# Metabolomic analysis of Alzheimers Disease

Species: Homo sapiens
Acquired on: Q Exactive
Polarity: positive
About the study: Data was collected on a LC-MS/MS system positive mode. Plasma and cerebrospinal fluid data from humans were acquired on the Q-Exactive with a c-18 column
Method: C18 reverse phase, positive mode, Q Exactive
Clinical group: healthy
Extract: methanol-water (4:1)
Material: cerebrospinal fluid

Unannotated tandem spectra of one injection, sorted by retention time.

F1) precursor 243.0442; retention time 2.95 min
56.966 5
179.001 12
197.012 100
215.023 38
220.028 8

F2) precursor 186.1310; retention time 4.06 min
61.011 23
62.990 5
71.086 4
74.097 9
75.027 17
77.006 8
79.022 62
81.001 10
83.086 3
84.960 12
93.037 68
95.016 36
96.995 7
107.053 13
116.053 3
121.068 4
135.008 6
145.105 22
163.003 4
163.115 100
181.126 5
186.131 6

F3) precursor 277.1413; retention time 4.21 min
84.960 4
107.086 5
115.037 3
120.062 2
121.065 2
122.020 2
133.065 18
148.866 2
230.882 3
231.061 20
236.066 6
248.893 3
254.077 36
277.141 100

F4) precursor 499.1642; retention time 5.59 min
56.966 11
84.912 11
98.976 53
111.044 4
116.986 26
119.086 10
124.991 15
128.986 7
134.997 16
143.002 97
145.017 4
161.012 100
170.997 5
173.013 7
179.023 7
185.012 55
203.023 19
233.049 12
235.064 6
249.031 4
251.060 32
259.064 22
265.075 9
277.075 34
289.077 8
295.085 14
319.085 7
351.094 4
365.093 18
453.158 35
460.819 4
471.169 41
489.176 5
499.164 89

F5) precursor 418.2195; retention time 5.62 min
119.086 100
120.089 85
121.092 26
122.096 4

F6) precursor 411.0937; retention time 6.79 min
67.055 3
69.034 12
80.949 4
83.049 4
108.975 3
129.055 3
247.243 5
339.041 3
411.094 100

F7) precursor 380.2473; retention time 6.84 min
321.210 42
339.185 5
339.221 100
357.231 69
375.242 8
380.247 3

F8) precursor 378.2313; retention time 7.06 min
335.168 4
337.207 32
355.216 100
373.226 26
378.230 4

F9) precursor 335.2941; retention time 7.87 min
55.055 11
57.071 3
67.055 55
69.071 22
79.055 14
81.071 79
83.086 27
91.055 4
93.070 27
95.086 100
97.065 10
97.102 29
99.081 4
105.070 4
107.086 21
109.101 46
111.081 10
111.117 7
119.979 4
121.101 57
123.117 24
125.096 4
131.086 5
133.102 5
135.117 42
137.133 11
147.117 5
149.133 17
159.116 3
209.130 4
236.890 4
271.101 5
299.273 4
317.283 35
327.726 3
335.294 74

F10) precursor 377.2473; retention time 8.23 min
81.070 4
95.086 5
109.102 3
121.101 4
295.194 19
313.205 100
331.215 45
336.221 5

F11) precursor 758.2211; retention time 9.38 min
73.047 11
91.058 54
149.044 12
167.055 43
184.074 7
221.085 7
225.043 16
239.095 30
281.052 11
283.031 4
285.010 8
299.062 100
342.997 4
344.976 13
355.071 14
359.029 35
415.036 7
429.090 6
503.105 3

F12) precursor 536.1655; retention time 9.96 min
73.048 6
91.058 20
149.045 13
167.055 38
223.064 4
225.043 5
239.095 7
281.051 10
283.030 5
299.062 100
344.976 12
359.028 9
415.037 12

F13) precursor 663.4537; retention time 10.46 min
57.071 21
327.078 30
383.141 50
439.203 67
495.266 100
551.329 40
607.392 17

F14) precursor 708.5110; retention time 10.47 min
57.071 12
327.078 12
383.141 32
439.203 57
495.266 100
551.328 40
607.392 34
663.456 17

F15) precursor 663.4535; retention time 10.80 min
57.071 25
327.078 48
383.141 70
439.203 100
495.267 75
551.329 66
607.392 19

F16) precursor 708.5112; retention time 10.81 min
57.071 21
74.903 4
327.078 23
383.141 66
417.336 4
439.203 100
495.267 69
551.329 62
607.391 41
663.452 13

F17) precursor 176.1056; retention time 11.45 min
82.053 36
94.053 9
95.061 17
134.071 41
135.079 100
153.090 10
161.082 11
176.106 71

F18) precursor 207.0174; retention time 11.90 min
115.964 100
116.972 7
133.975 49
156.991 7
165.991 8
184.001 14

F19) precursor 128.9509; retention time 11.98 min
59.931 21
76.002 3
77.002 4
85.007 100
86.007 45
94.013 12
95.012 5
97.016 5
111.969 14
118.968 20
122.020 48

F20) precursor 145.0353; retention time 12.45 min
97.008 10
121.966 14
122.020 100
145.035 3
